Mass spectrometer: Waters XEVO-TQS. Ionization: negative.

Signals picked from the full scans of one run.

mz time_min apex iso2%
284.118 12.82 1.7e6 -
216.899 12.87 1.3e7 -
479.235 12.87 1.9e6 -
216.514 12.91 6.3e6 -
62.283 12.91 3.9e6 -
168.691 12.91 1.8e6 -
267.218 12.91 1.7e6 -
282.582 12.96 2.0e6 -
264.913 12.96 1.7e6 -
240.842 12.96 1.7e6 -
175.093 13.00 1.8e6 -
170.932 13.04 2.2e6 -
136.744 13.04 1.9e6 -
248.972 13.04 1.7e6 -
217.859 13.09 2.0e6 -
283.734 13.09 1.8e6 -
284.246 13.13 2.5e6 -
168.947 13.13 2.4e6 -
201.086 13.13 2.3e6 -
217.475 13.13 1.9e6 -
201.214 13.13 1.7e6 -
274.708 13.13 1.7e6 -
170.868 13.18 1.7e6 -
146.923 13.22 1.9e6 -
174.645 13.22 1.8e6 -
114.848 13.26 2.1e6 -
146.859 13.26 1.7e6 -
171.764 13.26 1.6e6 -
140.457 13.31 2.4e6 -
168.755 13.35 2.2e6 -
89.110 13.35 1.7e6 -
88.854 13.39 3.1e6 -
181.047 13.39 2.0e6 -
171.892 13.39 1.7e6 -
499.143 13.39 1.6e6 -
135.847 13.44 1.7e6 -
135.911 13.48 1.7e6 -
498.567 13.53 2.8e6 -
136.872 13.53 2.8e6 -
92.631 13.57 3.5e6 -
151.597 13.57 3.0e6 -
173.044 13.57 1.9e6 -
92.888 13.61 2.2e6 -
201.214 13.61 1.7e6 -
137.064 13.66 2.0e6 -
170.740 13.66 2.0e6 -
88.982 13.66 1.9e6 -
266.641 13.66 1.7e6 -
265.361 13.66 1.7e6 -
164.850 13.66 1.6e6 -
293.145 13.70 2.1e6 -
255.566 13.75 4.8e6 -
146.987 13.75 2.0e6 -
269.010 13.75 1.9e6 -
169.075 13.75 1.8e6 -
116.897 13.75 1.7e6 -
266.961 13.79 2.9e6 -
632.604 13.79 1.8e6 -
421.880 13.79 1.7e6 -
268.818 13.79 1.6e6 -
451.582 13.83 2.7e6 -
256.462 13.83 1.9e6 -
478.851 13.83 1.9e6 -
266.833 13.83 1.8e6 -
180.471 13.88 1.8e6 -
498.887 13.92 3.2e6 -
172.724 13.92 2.4e6 -
170.996 13.97 2.1e6 -
156.719 13.97 1.8e6 -
115.040 13.97 1.8e6 -
265.041 14.01 1.6e6 -
325.153 14.05 1.6e6 -
264.721 14.10 1.9e6 -
241.226 14.14 2.2e6 -
451.070 14.19 3.5e6 -
256.142 14.19 2.7e6 -
114.784 14.19 1.6e6 -
116.833 14.23 1.9e6 -
264.785 14.23 1.6e6 -
256.270 14.27 2.8e6 -
499.207 14.27 1.6e6 -
171.060 14.32 2.1e6 -
157.039 14.32 2.1e6 -
477.635 14.32 1.7e6 -
479.171 14.36 2.3e6 -
89.302 14.36 1.9e6 -
241.098 14.36 1.8e6 -
632.284 14.40 1.9e6 -
172.020 14.40 1.7e6 -
165.234 14.40 1.6e6 -
179.703 14.45 5.0e6 -
135.719 14.49 1.7e6 -
146.603 14.54 2.0e6 -
266.769 14.54 1.7e6 -
146.667 14.58 1.7e6 -
169.139 14.62 2.1e6 -
168.627 14.62 1.7e6 -
264.657 14.67 2.9e6 -
477.891 14.76 4.5e6 -
292.953 14.76 2.0e6 -
